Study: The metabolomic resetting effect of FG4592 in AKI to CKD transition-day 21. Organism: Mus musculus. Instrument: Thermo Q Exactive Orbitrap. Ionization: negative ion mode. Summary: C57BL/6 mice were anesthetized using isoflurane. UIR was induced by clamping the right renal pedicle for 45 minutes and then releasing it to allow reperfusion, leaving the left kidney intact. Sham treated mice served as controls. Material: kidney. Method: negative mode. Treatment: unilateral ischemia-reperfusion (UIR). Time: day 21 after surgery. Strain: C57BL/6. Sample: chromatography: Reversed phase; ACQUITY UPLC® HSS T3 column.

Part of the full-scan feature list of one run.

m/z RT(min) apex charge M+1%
431.077 5.44 3.7e4 - -
191.019 5.44 3.7e4 - -
344.077 5.44 2.7e4 - -
208.934 5.45 2.2e5 - -
144.065 5.45 1.8e5 - -
294.030 5.45 1.2e5 1 12
263.997 5.45 8.3e4 - -
215.032 5.45 7.6e4 - -
262.076 5.45 7.6e4 - -
308.099 5.45 7.1e4 - -
174.022 5.45 7.1e4 - -
192.911 5.45 6.7e4 - -
246.994 5.45 6.1e4 - -
278.052 5.45 5.4e4 - -
116.919 5.45 4.3e4 - -
210.077 5.45 3.4e4 - -
365.003 5.45 3.4e4 - -
337.089 5.45 2.6e4 - -
321.113 5.45 2.4e4 - -
232.059 5.46 8.3e4 - -
232.119 5.46 3.1e4 - -
217.029 5.46 2.9e4 - -
734.149 5.46 2.7e4 - -
134.046 5.46 4.3e5 - -
87.007 5.46 4.1e5 - -
132.922 5.46 3.4e4 - -
148.047 5.46 3.1e4 - -
442.076 5.46 2.8e4 - -
198.077 5.46 2.7e4 - -
220.065 5.47 4.2e5 1 10
235.953 5.47 6.7e4 - -
142.086 5.47 4.4e4 - -
286.913 5.47 3.3e4 - -
362.018 5.47 2.7e4 - -
332.077 5.47 2.6e4 - -
169.097 5.47 2.6e4 - -
206.996 5.47 2.7e4 - -
143.914 5.48 2.8e5 - -
115.039 5.48 1.1e5 - -
296.100 5.48 8.0e4 - -
176.057 5.48 4.6e4 - -
151.025 5.49 2.7e5 - -
571.132 5.49 3.9e4 - -
729.642 5.49 2.6e4 2 49
96.959 5.49 2.4e4 - -
404.157 5.49 2.4e4 - -
116.034 5.50 2.0e5 - -
347.099 5.50 1.0e5 - -
611.138 5.50 3.5e4 - -
91.002 5.51 1.6e5 - -
337.070 5.51 8.5e4 1 13
364.089 5.51 4.6e4 - -
304.915 5.51 2.8e4 - -
137.023 5.51 2.4e5 - -
118.050 5.51 1.7e5 - -
300.182 5.51 8.1e4 1 20
264.001 5.52 3.4e4 - -
240.000 5.53 3.2e4 - -
230.049 5.53 2.6e4 - -
124.039 5.54 3.0e5 - -
232.028 5.54 2.5e5 1 11
146.960 5.54 1.2e5 - -
134.046 5.54 4.1e5 - -
199.006 5.54 5.5e4 - -
263.023 5.54 4.5e4 - -
436.173 5.54 4.5e4 - -
242.944 5.54 3.0e4 - -
188.002 5.55 2.6e4 - -
360.072 5.56 4.2e4 - -
289.051 5.57 6.7e4 - -
293.055 5.57 4.4e4 - -
209.045 5.57 3.8e4 - -
303.084 5.57 2.5e4 - -
341.085 5.57 1.9e5 1 13
257.078 5.57 5.2e4 - -
572.116 5.58 8.1e4 1 52
212.104 5.58 2.5e4 - -
281.108 5.59 4.6e4 - -
263.098 5.61 7.2e4 - -
968.388 5.61 2.6e4 - -
124.039 5.61 2.8e5 - -
204.030 5.61 1.1e5 1 12
300.182 5.61 7.2e4 - -
134.894 5.62 5.8e5 - -
233.012 5.62 7.0e4 - -
296.100 5.63 1.3e5 1 9
116.034 5.64 1.9e5 - -
222.077 5.64 1.3e5 - -
436.173 5.65 3.3e4 - -
130.058 5.65 2.8e4 - -
244.029 5.66 8.9e4 - -
255.881 5.66 4.3e4 - -
295.130 5.66 2.5e4 - -
277.120 5.67 2.6e4 - -
129.054 5.68 3.9e5 - -
204.981 5.68 4.1e4 - -
400.198 5.71 4.5e4 - -
358.151 5.71 2.3e4 - -
266.104 5.72 7.2e4 1 25
411.128 5.72 4.9e4 - -
118.965 5.72 2.4e4 - -
116.927 5.72 5.9e5 - -
236.093 5.72 1.6e5 1 11
326.125 5.73 6.1e5 1 16
137.023 5.73 2.5e5 - -
208.065 5.73 5.9e4 - -
389.121 5.73 3.5e4 - -
580.614 5.73 3.1e4 - -
116.070 5.74 3.9e5 - -
165.055 5.74 1.2e5 1 13
190.050 5.74 5.5e4 - -
277.060 5.76 4.7e5 1 11
87.007 5.76 3.8e5 - -
277.977 5.76 1.3e5 - -
176.057 5.76 5.1e4 - -
352.017 5.76 3.0e4 - -
180.054 5.76 2.6e4 - -
287.089 5.76 3.1e5 1 13
241.083 5.76 3.0e5 1 11
304.079 5.76 1.7e5 1 16
595.143 5.76 4.0e4 - -
275.108 5.76 3.1e4 - -
152.045 5.76 2.5e4 - -
420.142 5.77 4.6e4 - -
219.077 5.77 2.7e4 - -
134.060 5.78 2.2e5 1 9
218.997 5.78 7.0e4 - -
246.039 5.78 2.8e4 - -
245.097 5.79 1.6e5 1 13
137.023 5.80 2.5e5 - -
340.097 5.80 2.6e4 - -
82.953 5.80 2.4e4 - -
87.007 5.81 3.8e5 - -
131.034 5.81 2.1e5 - -
116.034 5.81 2.1e5 1 5
279.996 5.81 1.0e5 - -
308.078 5.81 7.7e4 - -
180.033 5.81 4.0e4 - -
445.149 5.81 3.5e4 - -
112.984 5.82 5.0e5 - -
122.023 5.82 4.8e5 - -
117.018 5.82 2.3e5 - -
249.001 5.82 1.7e5 - -
226.120 5.82 4.1e4 - -
393.003 5.82 3.5e4 - -
232.028 5.82 2.9e4 - -
230.049 5.82 2.8e4 - -
134.046 5.83 6.1e5 - -
302.067 5.83 5.4e5 1 11
137.023 5.83 2.6e5 - -
329.086 5.83 2.0e5 1 8
138.055 5.83 1.7e5 - -
266.090 5.83 1.1e5 - -
263.053 5.83 6.2e4 - -
349.013 5.83 5.2e4 - -
102.000 5.83 4.1e4 - -
366.015 5.83 3.7e4 - -
188.092 5.83 2.8e4 - -
713.171 5.83 2.4e4 - -
296.114 5.84 1.6e5 - -
90.932 5.84 3.3e4 - -
284.089 5.85 3.0e4 - -
186.113 5.86 3.1e5 1 14
222.026 5.86 7.9e4 - -
233.012 5.86 1.7e5 1 10
260.151 5.88 8.5e4 - -
87.007 5.89 4.1e5 - -
151.025 5.89 2.7e5 - -
422.876 5.89 1.7e5 1 18
129.018 5.89 1.6e5 - -
405.873 5.89 1.1e5 1 21
249.008 5.89 9.1e4 - -
392.935 5.89 4.6e4 - -
406.912 5.89 3.1e4 - -
256.131 5.89 2.7e4 - -
324.967 5.89 2.6e4 - -
449.863 5.89 2.4e4 - -
360.924 5.90 1.1e5 - -
358.927 5.90 8.2e4 - -
426.870 5.90 5.4e4 - -
362.921 5.90 5.1e4 - -
390.937 5.90 4.4e4 - -
451.860 5.90 3.0e4 - -
290.968 5.90 3.0e4 - -
324.927 5.90 2.8e4 - -
500.910 5.90 2.5e4 - -
648.906 5.92 4.2e5 1 22
286.974 5.92 2.9e5 1 8
646.909 5.92 2.2e5 1 19
652.900 5.92 1.4e5 1 20
407.870 5.92 1.3e5 1 18
389.940 5.92 9.4e4 - -
385.946 5.92 3.0e5 1 12
498.913 5.92 8.5e4 - -
496.916 5.92 7.4e4 - -
221.093 5.92 7.0e4 - -
278.115 5.92 2.5e4 - -
137.023 5.93 2.5e5 - -
186.076 5.93 5.0e4 - -
408.909 5.93 4.6e4 - -
156.936 5.93 3.2e4 - -
249.063 5.93 2.7e4 - -
87.007 5.94 4.1e5 - -
202.017 5.94 2.8e5 1 8
220.061 5.94 2.7e5 - -
116.034 5.94 2.0e5 - -
495.120 5.94 1.2e5 - -
148.006 5.95 6.2e4 - -
241.119 5.95 6.1e4 - -
206.082 5.95 4.3e4 - -
266.104 5.95 4.1e4 - -
194.909 5.95 4.0e4 - -
221.065 5.95 3.2e4 - -
243.124 5.95 2.4e4 - -
496.124 5.96 2.9e4 - -
415.232 5.96 2.5e4 - -
348.087 5.97 5.0e4 - -
363.167 5.97 4.4e4 - -
120.044 5.97 2.5e4 - -
250.072 5.98 5.8e4 - -
116.034 5.99 2.0e5 1 6
289.051 5.99 5.9e4 - -
233.012 6.00 2.5e5 1 9
240.034 6.00 4.6e4 - -
188.035 6.01 3.5e5 1 12
149.993 6.01 3.3e5 - -
144.044 6.01 2.4e5 - -
610.610 6.01 1.7e5 2 52
342.106 6.01 1.4e5 1 13
332.077 6.01 9.1e4 - -
359.097 6.01 8.0e4 - -
334.074 6.01 3.3e4 - -
252.088 6.02 2.9e5 - -
170.832 6.02 7.9e4 - -
172.829 6.02 3.8e4 - -
134.864 6.04 7.0e4 - -
132.867 6.05 1.1e5 - -
214.108 6.05 9.0e4 1 15
136.862 6.05 2.9e4 - -
201.113 6.07 1.5e5 1 14
218.049 6.07 1.1e5 - -
271.076 6.07 4.4e4 - -
293.115 6.07 3.9e4 - -
204.124 6.07 3.6e4 - -
153.022 6.07 2.7e4 - -
261.008 6.08 6.1e4 - -
222.077 6.08 3.2e4 - -
345.110 6.09 4.0e4 - -
217.017 6.10 1.8e5 1 11
148.918 6.10 3.2e4 - -
274.892 6.10 2.7e4 - -
784.152 6.11 5.4e5 1 32
806.134 6.11 4.2e4 - -
152.045 6.11 3.0e4 - -
109.028 6.12 4.7e4 - -
137.023 6.12 2.6e5 - -
149.993 6.13 3.9e5 1 7
190.981 6.13 1.5e5 - -
310.116 6.13 7.5e4 - -
339.079 6.13 5.6e4 - -
261.088 6.13 4.0e4 - -
524.048 6.13 2.5e4 - -
528.096 6.13 2.4e4 - -
174.059 6.13 4.3e4 - -
189.985 6.14 2.6e4 - -
118.050 6.14 1.8e5 - -
195.913 6.15 2.4e4 - -
87.007 6.16 4.3e5 - -
116.070 6.16 4.0e5 - -
134.046 6.16 4.0e5 - -
356.099 6.16 3.4e4 - -
237.062 6.16 2.5e4 - -
137.023 6.16 2.6e5 - -
146.922 6.16 6.7e4 - -
124.039 6.17 3.0e5 - -
170.081 6.17 2.4e5 - -
227.140 6.18 1.2e5 - -
359.126 6.18 1.1e5 1 24
206.920 6.18 6.8e4 - -
193.069 6.18 4.6e4 - -
204.923 6.19 6.9e4 - -
238.076 6.19 3.6e4 - -
149.993 6.20 4.0e5 - -
170.081 6.20 2.8e5 1 10
164.034 6.20 7.8e4 - -
245.097 6.20 1.7e5 1 9
152.001 6.20 3.6e4 - -
253.120 6.21 5.9e4 - -
190.928 6.23 3.2e4 - -
194.923 6.23 3.1e4 - -
319.140 6.23 2.9e5 1 14
117.018 6.23 2.2e5 - -
209.990 6.23 2.1e5 - -
192.928 6.23 7.2e4 - -
112.984 6.24 5.0e5 - -
116.034 6.24 2.3e5 - -
542.248 6.24 2.5e4 - -
168.835 6.25 4.8e4 - -
260.104 6.26 4.5e4 - -
117.018 6.26 2.3e5 - -
421.184 6.26 3.3e4 - -
272.060 6.26 2.5e4 - -
87.007 6.29 4.1e5 - -
151.025 6.29 2.9e5 - -
137.023 6.29 2.7e5 - -
131.034 6.29 2.2e5 - -
247.028 6.29 6.5e4 - -
274.040 6.29 3.2e4 - -
209.092 6.29 3.0e4 - -
238.913 6.29 2.7e4 - -
254.103 6.29 2.5e4 - -
149.993 6.30 4.0e5 - -
443.168 6.30 2.9e5 1 18
345.932 6.30 9.7e4 - -
212.092 6.30 5.1e4 - -
305.034 6.30 2.9e4 - -
290.115 6.30 2.5e4 - -
341.938 6.31 3.1e5 1 7
250.072 6.31 2.4e5 1 15
271.071 6.31 1.7e5 1 13
429.155 6.31 8.3e4 1 20
116.049 6.31 8.2e4 - -
407.173 6.31 7.9e4 - -
333.041 6.31 6.1e4 - -
303.008 6.31 5.8e4 - -
259.018 6.31 5.8e4 - -
261.041 6.31 4.4e4 - -
377.086 6.31 3.3e4 - -
204.079 6.31 3.3e4 - -
265.105 6.31 3.2e4 - -
124.006 6.31 2.8e4 - -
243.135 6.31 2.8e4 - -
491.126 6.31 2.6e4 - -
142.065 6.31 2.5e4 - -
129.018 6.32 1.7e5 - -
454.133 6.32 8.9e4 1 26
188.056 6.32 4.5e4 - -
302.034 6.32 3.9e4 - -
249.088 6.32 3.8e4 - -
351.014 6.32 3.0e4 - -
385.141 6.33 3.1e4 - -
220.097 6.33 2.7e4 - -
366.032 6.34 6.4e4 - -
407.066 6.34 4.1e4 - -
194.082 6.34 4.0e4 - -
291.992 6.35 1.5e5 1 11
260.054 6.35 4.1e4 - -
184.097 6.35 3.0e4 - -
179.045 6.35 3.0e4 - -
228.043 6.35 2.4e4 - -
365.136 6.36 9.2e4 1 23
323.089 6.36 3.2e4 - -
228.124 6.38 4.8e4 - -
217.017 6.38 3.3e4 - -
112.984 6.39 5.1e5 1 4
149.993 6.39 3.8e5 - -
409.082 6.39 6.8e4 - -
213.879 6.39 6.3e4 - -
457.184 6.39 3.1e4 - -
226.119 6.41 1.2e5 - -
373.141 6.41 5.5e4 - -
245.013 6.41 3.8e4 - -
242.944 6.41 3.3e4 - -
273.892 6.41 1.2e5 - -
283.083 6.41 9.4e4 - -
333.113 6.41 4.4e4 - -
172.829 6.41 4.2e4 - -
208.061 6.41 2.4e4 - -
112.984 6.42 5.4e5 - -
143.914 6.42 3.3e5 - -
225.124 6.42 2.9e4 - -
339.940 6.43 3.1e4 - -
131.034 6.44 3.9e5 1 6
278.942 6.44 1.5e5 - -
276.945 6.44 1.5e5 - -
280.939 6.44 5.0e4 - -
321.156 6.44 4.9e4 - -
204.990 6.44 3.3e4 - -
137.023 6.46 2.7e5 - -
329.031 6.46 1.6e5 - -
174.022 6.46 1.1e5 - -
222.026 6.46 8.2e4 - -
175.060 6.46 4.9e4 - -
296.100 6.46 4.4e4 - -
166.017 6.46 2.6e4 - -
288.909 6.46 2.6e4 - -
145.013 6.46 2.5e4 - -
162.055 6.46 4.6e5 - -
208.934 6.46 4.6e5 - -
115.919 6.46 4.2e5 - -
195.905 6.46 3.3e5 1 7
266.021 6.46 2.8e5 - -
274.094 6.46 2.2e5 1 12
297.958 6.46 2.1e5 - -
210.931 6.46 2.0e5 - -
371.998 6.46 1.6e5 - -
218.103 6.46 1.4e5 - -
215.032 6.46 1.4e5 - -
280.956 6.46 1.3e5 - -
235.953 6.46 1.3e5 - -
